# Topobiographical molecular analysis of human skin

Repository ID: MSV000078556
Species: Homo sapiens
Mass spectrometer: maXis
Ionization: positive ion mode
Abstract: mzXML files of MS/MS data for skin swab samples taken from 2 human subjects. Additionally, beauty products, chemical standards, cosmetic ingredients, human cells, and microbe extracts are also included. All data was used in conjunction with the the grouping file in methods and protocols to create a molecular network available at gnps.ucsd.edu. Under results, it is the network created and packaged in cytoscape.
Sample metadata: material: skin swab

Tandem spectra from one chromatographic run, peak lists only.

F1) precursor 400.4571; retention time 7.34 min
peak(109.1068, 89) peak(140.0121, 78) peak(149.0484, 82) peak(203.0596, 71) peak(232.8613, 75) peak(257.1940, 68) peak(310.3544, 71) peak(339.2928, 92) peak(354.8634, 71) peak(364.3916, 75)
peak(365.3859, 68) peak(382.4020, 999) peak(382.4431, 64) peak(383.4064, 256)

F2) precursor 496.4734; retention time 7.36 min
peak(117.0919, 24) peak(123.1158, 25) peak(127.1471, 57) peak(133.0845, 164) peak(141.1579, 27) peak(155.0719, 27) peak(155.1859, 29) peak(177.1111, 99) peak(179.0929, 28) peak(195.1144, 28)
peak(197.2242, 32) peak(209.0529, 23) peak(221.1397, 75) peak(241.2518, 64) peak(261.1085, 25) peak(283.1744, 190) peak(284.1783, 37) peak(285.2786, 105) peak(286.2835, 28) peak(287.2805, 31)
peak(330.1812, 28) peak(391.3414, 30) peak(435.3830, 29) peak(458.5426, 26) peak(460.3495, 24) peak(479.3938, 999) peak(480.3969, 256) peak(481.3942, 104)

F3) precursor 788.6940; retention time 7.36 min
peak(87.0815, 108) peak(95.0501, 118) peak(115.1128, 429) peak(117.0891, 141) peak(173.1532, 999) peak(174.1558, 104) peak(231.1950, 839) peak(232.2004, 198) peak(233.1709, 193) peak(251.0331, 108)
peak(255.9808, 108) peak(261.0553, 104) peak(289.2338, 358) peak(291.2126, 160) peak(307.2606, 146) peak(347.2803, 141) peak(365.1353, 132) peak(379.2692, 99) peak(405.3193, 269) peak(425.3102, 174)
peak(483.3378, 108) peak(509.3615, 99) peak(603.5266, 137) peak(645.7968, 113) peak(764.6891, 99) peak(771.5842, 523) peak(772.5806, 146) peak(773.5833, 240)

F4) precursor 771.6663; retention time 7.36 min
peak(115.0696, 73) peak(115.1111, 473) peak(116.0806, 80) peak(117.0919, 117) peak(144.0735, 73) peak(159.1363, 70) peak(173.1532, 999) peak(175.1276, 200) peak(176.1306, 73) peak(177.1135, 80)
peak(191.1676, 83) peak(217.1852, 80) peak(231.1939, 742) peak(232.1983, 203) peak(233.1745, 246) peak(289.2370, 203) peak(343.8383, 73) peak(347.2802, 150) peak(349.2567, 77) peak(406.3439, 97)
peak(407.3029, 120) peak(425.2866, 90) peak(434.0744, 73) peak(455.7498, 87) peak(456.8370, 77) peak(481.2405, 73) peak(689.2584, 73) peak(744.0374, 93)

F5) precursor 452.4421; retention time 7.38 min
peak(112.0864, 73) peak(127.1480, 97) peak(133.0845, 503) peak(135.0925, 67) peak(141.1146, 130) peak(151.0965, 77) peak(163.0782, 83) peak(177.1127, 97) peak(195.1243, 70) peak(211.0672, 67)
peak(212.9518, 83) peak(213.2159, 83) peak(221.1356, 87) peak(233.1833, 83) peak(239.1479, 226) peak(240.1492, 80) peak(264.2731, 93) peak(285.2776, 163) peak(329.9070, 80) peak(347.3090, 90)
peak(364.2433, 67) peak(365.1318, 77) peak(381.2119, 70) peak(390.9782, 80) peak(435.3669, 999) peak(436.3706, 373) peak(437.3775, 137) peak(444.9659, 70)

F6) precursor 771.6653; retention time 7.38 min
peak(101.0951, 64) peak(115.1111, 323) peak(116.1130, 33) peak(117.0906, 155) peak(117.1155, 35) peak(159.1380, 122) peak(173.1536, 999) peak(174.1561, 146) peak(175.1319, 56) peak(217.1747, 48)
peak(231.1946, 659) peak(232.1986, 103) peak(233.1748, 97) peak(247.1971, 75) peak(249.2030, 48) peak(270.8389, 32) peak(289.2360, 191) peak(290.2441, 65) peak(291.2193, 96) peak(309.2218, 39)
peak(331.2484, 33) peak(337.1031, 47) peak(347.2742, 128) peak(348.2831, 43) peak(405.3210, 35) peak(407.3017, 47) peak(483.3529, 44) peak(541.3912, 40)

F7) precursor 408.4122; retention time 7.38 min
peak(75.9550, 32) peak(97.1022, 42) peak(124.0022, 51) peak(127.1408, 35) peak(133.0873, 174) peak(151.0941, 39) peak(163.0756, 37) peak(177.1129, 131) peak(195.1224, 514) peak(196.1236, 71)
peak(196.9446, 40) peak(197.2170, 54) peak(241.2492, 47) peak(257.0433, 35) peak(269.9889, 39) peak(285.2803, 74) peak(286.2942, 35) peak(330.3007, 34) peak(336.1875, 39) peak(342.9543, 34)
peak(347.3107, 57) peak(363.3219, 39) peak(376.2516, 44) peak(391.3410, 999) peak(392.3447, 423) peak(392.3987, 35) peak(393.3424, 57) peak(406.2719, 39)

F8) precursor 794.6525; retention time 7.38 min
peak(389.2482, 759) peak(601.4307, 340) peak(621.3967, 360) peak(790.6127, 959) peak(791.6201, 999) peak(792.6190, 639)

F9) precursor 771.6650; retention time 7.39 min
peak(101.0963, 26) peak(115.1113, 273) peak(116.1138, 43) peak(117.0906, 95) peak(159.1368, 28) peak(173.1532, 999) peak(174.1564, 127) peak(175.1329, 92) peak(176.1384, 24) peak(231.1944, 386)
peak(232.1981, 55) peak(233.1723, 69) peak(289.2364, 176) peak(290.2394, 30) peak(291.2154, 53) peak(309.2259, 28) peak(347.2784, 107) peak(348.2854, 27) peak(405.3208, 28)

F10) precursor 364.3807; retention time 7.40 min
peak(99.0435, 112) peak(105.0459, 93) peak(106.0365, 103) peak(107.0627, 89) peak(133.0870, 103) peak(139.1103, 89) peak(149.1261, 93) peak(151.0943, 999) peak(152.1027, 89) peak(164.0773, 126)
peak(165.0823, 93) peak(203.9560, 121) peak(243.0972, 285) peak(245.9715, 89) peak(252.9551, 89) peak(283.8602, 89) peak(285.2655, 98) peak(285.2880, 107) peak(286.0283, 93) peak(317.0698, 98)
peak(329.3003, 89) peak(347.3149, 401) peak(348.3214, 98)

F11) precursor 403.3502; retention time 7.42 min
peak(113.0270, 26) peak(115.1132, 26) peak(117.0889, 27) peak(130.0903, 29) peak(131.0080, 27) peak(134.0653, 29) peak(149.0921, 34) peak(155.0892, 26) peak(171.1377, 999) peak(172.1405, 93)
peak(173.1546, 83) peak(174.1545, 26) peak(175.1240, 74) peak(185.1361, 29) peak(188.0107, 31) peak(189.0427, 25) peak(193.1320, 25) peak(231.0868, 29) peak(233.1733, 48) peak(251.1905, 26)
peak(347.2678, 26) peak(365.1462, 34) peak(382.3716, 29) peak(382.4004, 45) peak(383.4018, 36) peak(386.3448, 44) peak(400.4189, 84) peak(401.4142, 93)

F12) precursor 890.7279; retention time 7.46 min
peak(133.0860, 97) peak(134.0914, 85) peak(167.1118, 89) peak(207.1229, 93) peak(233.1772, 81) peak(265.1756, 85) peak(283.2611, 999) peak(284.2673, 174) peak(311.3012, 81) peak(324.1972, 81)
peak(327.2875, 85) peak(356.1871, 89) peak(403.9311, 89) peak(417.1885, 85) peak(418.3548, 93) peak(425.2965, 81) peak(429.7609, 85) peak(488.1348, 89) peak(541.1635, 81) peak(542.8483, 93)
peak(577.3435, 81) peak(618.9406, 81) peak(720.3352, 89) peak(788.3739, 81) peak(790.4407, 81) peak(854.3957, 97) peak(866.8658, 93) peak(888.6501, 117)

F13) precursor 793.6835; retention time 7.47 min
peak(116.1150, 101) peak(117.0939, 106) peak(155.0721, 110) peak(173.1535, 134) peak(174.1618, 139) peak(293.2150, 115) peak(337.1058, 154) peak(349.2941, 101) peak(351.2700, 110) peak(365.1351, 120)
peak(416.0677, 101) peak(428.2908, 110) peak(482.2751, 168) peak(485.3427, 115) peak(489.1984, 120) peak(545.3666, 168) peak(576.3789, 106) peak(580.0135, 125) peak(583.5178, 106) peak(621.4212, 125)
peak(679.4598, 115) peak(755.4046, 106) peak(762.3768, 125) peak(777.6255, 110) peak(789.6093, 821) peak(790.6182, 999) peak(791.6263, 432) peak(791.8556, 130)

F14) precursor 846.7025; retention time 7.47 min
peak(241.1777, 122) peak(273.1933, 117) peak(281.2504, 122) peak(283.2620, 999) peak(283.3080, 101) peak(284.2637, 208) peak(285.2673, 96) peak(324.7954, 96) peak(337.0976, 173) peak(338.1151, 117)
peak(365.1337, 218) peak(433.9049, 96) peak(443.1937, 96) peak(457.3474, 96) peak(459.3437, 106) peak(504.1924, 101) peak(551.2922, 91) peak(766.4390, 106) peak(790.5078, 96) peak(804.4938, 132)
peak(828.4786, 96) peak(829.5692, 142) peak(830.5737, 142) peak(843.5715, 203) peak(844.0786, 193) peak(844.1210, 132) peak(844.5918, 294) peak(845.0880, 117)

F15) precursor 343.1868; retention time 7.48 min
peak(105.0328, 287) peak(106.0390, 61) peak(107.0484, 64) peak(155.1042, 53) peak(163.0755, 999) peak(164.0785, 162) peak(189.1030, 56) peak(224.1493, 58) peak(228.2338, 64) peak(241.2333, 53)
peak(256.9585, 69) peak(301.1769, 50) peak(341.2921, 90)

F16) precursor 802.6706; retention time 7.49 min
peak(111.0825, 57) peak(171.0075, 57) peak(171.9864, 57) peak(196.1613, 57) peak(206.1055, 60) peak(215.1480, 79) peak(237.1070, 71) peak(265.1626, 54) peak(268.1560, 62) peak(283.2641, 999)
peak(284.2664, 250) peak(284.3062, 57) peak(285.2634, 62) peak(328.0966, 62) peak(365.1455, 60) peak(412.9314, 54) peak(416.9814, 54) peak(461.3401, 79) peak(490.2059, 60) peak(491.1264, 60)
peak(551.2932, 60) peak(604.3945, 57) peak(713.9887, 68) peak(722.9096, 60) peak(741.5400, 71) peak(753.8808, 62) peak(785.5566, 153) peak(786.5772, 133)

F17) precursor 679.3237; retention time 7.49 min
peak(105.0338, 22) peak(196.1140, 20) peak(205.1533, 23) peak(281.2104, 21) peak(337.1037, 514) peak(337.6802, 22) peak(338.1087, 113) peak(339.1108, 20) peak(365.1368, 999) peak(366.1369, 265)
peak(409.3194, 22) peak(620.4551, 21) peak(660.5582, 23) peak(661.4169, 26)

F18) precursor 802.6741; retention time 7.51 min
peak(94.0700, 66) peak(95.0850, 69) peak(97.0987, 72) peak(132.9882, 72) peak(211.0816, 57) peak(231.2019, 63) peak(233.1286, 60) peak(256.1082, 66) peak(271.0483, 63) peak(282.2749, 63)
peak(283.2628, 999) peak(283.3147, 60) peak(284.2668, 206) peak(285.2724, 63) peak(296.1022, 75) peak(311.8732, 66) peak(325.1931, 72) peak(337.0155, 69) peak(337.1060, 69) peak(348.0170, 66)
peak(432.2085, 66) peak(767.5842, 63) peak(785.5683, 146) peak(785.6686, 60) peak(786.5558, 80) peak(789.9321, 63) peak(799.5331, 66) peak(799.5725, 75)

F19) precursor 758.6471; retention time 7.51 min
peak(89.0612, 40) peak(109.1049, 39) peak(119.0838, 31) peak(124.1195, 34) peak(125.0026, 30) peak(133.0826, 28) peak(161.0911, 30) peak(210.1324, 30) peak(232.2006, 28) peak(279.1570, 33)
peak(283.1909, 34) peak(283.2636, 999) peak(284.2675, 117) peak(309.1965, 33) peak(330.7343, 30) peak(337.1031, 31) peak(365.1359, 43) peak(415.3306, 31) peak(416.1454, 36) peak(441.9931, 33)
peak(445.1143, 42) peak(459.3862, 31) peak(489.2203, 31) peak(503.4337, 31) peak(553.4005, 30) peak(741.5397, 64) peak(742.5463, 47) peak(756.0166, 31)

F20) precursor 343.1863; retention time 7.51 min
peak(91.0536, 57) peak(105.0327, 198) peak(105.0541, 66) peak(141.1131, 72) peak(163.0761, 999) peak(164.0788, 155) peak(165.0824, 60) peak(301.1389, 60) peak(343.1826, 54)

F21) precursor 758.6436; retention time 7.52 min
peak(95.0889, 35) peak(133.0858, 35) peak(177.1121, 49) peak(184.0724, 85) peak(207.2087, 33) peak(221.1340, 38) peak(233.1772, 40) peak(241.1067, 35) peak(265.1605, 65) peak(283.2628, 999)
peak(284.2670, 264) peak(311.2451, 35) peak(322.9706, 35) peak(337.1013, 36) peak(365.1379, 54) peak(372.2323, 36) peak(414.3143, 33) peak(415.3446, 33) peak(416.3564, 35) peak(440.9238, 33)
peak(448.3063, 35) peak(451.3170, 40) peak(572.7998, 38) peak(628.3693, 36) peak(741.5403, 222) peak(742.5377, 62) peak(743.5371, 36) peak(757.0322, 62)

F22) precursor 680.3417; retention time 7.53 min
peak(199.9835, 22) peak(336.8878, 22) peak(337.1051, 542) peak(338.1075, 121) peak(339.1091, 50) peak(365.1360, 999) peak(366.1374, 205) peak(367.1447, 50) peak(398.9954, 26) peak(443.2816, 21)
peak(595.6783, 22) peak(676.9282, 24)

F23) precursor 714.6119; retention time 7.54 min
peak(111.1202, 21) peak(133.0856, 32) peak(173.1553, 22) peak(177.0898, 35) peak(177.1163, 31) peak(179.1143, 21) peak(245.1087, 22) peak(265.1610, 27) peak(283.1090, 23) peak(283.2638, 999)
peak(284.2673, 236) peak(285.2667, 34) peak(309.1895, 28) peak(310.1971, 26) peak(337.0885, 29) peak(338.1150, 22) peak(377.1986, 37) peak(396.0303, 24) peak(666.5860, 24) peak(697.5105, 246)
peak(698.5183, 97)

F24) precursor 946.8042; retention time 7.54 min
peak(117.0939, 294) peak(141.1273, 308) peak(157.1222, 999) peak(173.1277, 308) peak(177.1163, 338) peak(215.1654, 866) peak(216.1698, 308) peak(217.9625, 294) peak(229.0756, 294) peak(233.1741, 485)
peak(282.2682, 352) peak(286.1798, 279) peak(291.2250, 323) peak(309.2722, 470) peak(331.2425, 279) peak(339.1797, 308) peak(389.2934, 514) peak(397.2459, 323) peak(452.8683, 294) peak(465.3457, 294)
peak(511.3470, 308) peak(633.3578, 323) peak(721.3279, 279) peak(774.5514, 308) peak(876.4628, 382) peak(929.6792, 338) peak(930.5165, 308) peak(930.6912, 455)

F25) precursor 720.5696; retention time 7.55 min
peak(115.0782, 279) peak(144.9340, 279) peak(156.0788, 338) peak(174.1494, 308) peak(175.1342, 352) peak(177.0898, 338) peak(214.1575, 323) peak(221.1530, 294) peak(241.1530, 352) peak(269.7137, 455)
peak(270.7145, 397) peak(283.0437, 397) peak(283.2734, 632) peak(311.8100, 352) peak(367.1556, 338) peak(381.1069, 543) peak(463.2498, 999) peak(483.3016, 338) peak(523.1076, 411) peak(580.5389, 279)
peak(603.5309, 279) peak(609.2346, 279) peak(616.9043, 279) peak(625.4719, 323) peak(663.3202, 338) peak(704.4210, 294) peak(717.4618, 308) peak(717.5273, 294)

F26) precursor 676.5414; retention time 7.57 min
peak(150.0698, 22) peak(157.1214, 23) peak(284.2702, 22) peak(333.2014, 24) peak(335.2177, 23) peak(337.1061, 475) peak(338.1097, 49) peak(339.1062, 25) peak(343.1508, 21) peak(365.1362, 999)
peak(365.6563, 33) peak(366.1395, 131) peak(367.1384, 27) peak(420.2571, 27) peak(451.3002, 22) peak(495.4008, 21) peak(595.4213, 29) peak(656.4901, 25) peak(670.9257, 23) peak(672.5540, 21)
peak(673.4308, 28) peak(673.5081, 27) peak(676.5456, 29)

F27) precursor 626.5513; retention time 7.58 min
peak(95.0861, 23) peak(177.1098, 40) peak(283.2638, 999) peak(284.2658, 213) peak(285.2710, 31) peak(415.3386, 38) peak(503.3937, 28) peak(545.4031, 50) peak(546.4072, 29) peak(609.4561, 306)
peak(610.4594, 87) peak(611.4586, 63)

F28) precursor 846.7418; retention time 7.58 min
peak(115.0761, 215) peak(115.1111, 482) peak(117.0918, 207) peak(145.1016, 172) peak(173.1534, 999) peak(176.1308, 189) peak(185.1161, 181) peak(231.1966, 956) peak(233.1732, 224) peak(249.2066, 224)
peak(289.2391, 767) peak(290.2321, 215) peak(330.7634, 258) peak(348.2744, 293) peak(349.2521, 181) peak(365.2914, 172) peak(367.2700, 215) peak(369.2769, 181) peak(391.2692, 189) peak(405.3309, 181)
peak(419.2703, 172) peak(475.2625, 189) peak(812.6348, 198) peak(829.6194, 508) peak(830.6351, 284) peak(832.6271, 258) peak(844.0950, 396) peak(844.5809, 396)

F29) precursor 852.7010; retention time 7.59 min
peak(113.0990, 408) peak(207.9793, 387) peak(243.1641, 571) peak(290.2403, 489) peak(292.9053, 387) peak(301.0735, 509) peak(309.2719, 632) peak(337.0959, 408) peak(342.2110, 448) peak(386.2476, 489)
peak(389.2936, 387) peak(447.2882, 897) peak(459.0711, 387) peak(505.3397, 367) peak(555.9572, 387) peak(573.8282, 387) peak(601.4161, 346) peak(621.4314, 408) peak(622.4228, 652) peak(688.9250, 509)
peak(712.4595, 387) peak(735.5402, 428) peak(848.6566, 938) peak(848.7796, 591) peak(849.6580, 999) peak(849.7325, 469) peak(850.6544, 509) peak(850.7751, 469)

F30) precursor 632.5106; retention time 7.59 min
peak(179.0691, 714) peak(219.1265, 856) peak(243.8994, 750) peak(278.2078, 928) peak(284.2794, 856) peak(285.0341, 785) peak(285.2758, 928) peak(286.2640, 678) peak(288.1272, 678) peak(289.1034, 785)
peak(291.1250, 678) peak(307.1060, 750) peak(321.0975, 714) peak(332.1896, 714) peak(337.0922, 785) peak(365.1433, 607) peak(372.2784, 928) peak(375.1901, 750) peak(393.3445, 750) peak(395.1367, 856)
peak(402.6894, 678) peak(441.1827, 678) peak(511.2618, 785) peak(614.7188, 999) peak(629.4767, 607) peak(630.4843, 678) peak(630.5492, 714)
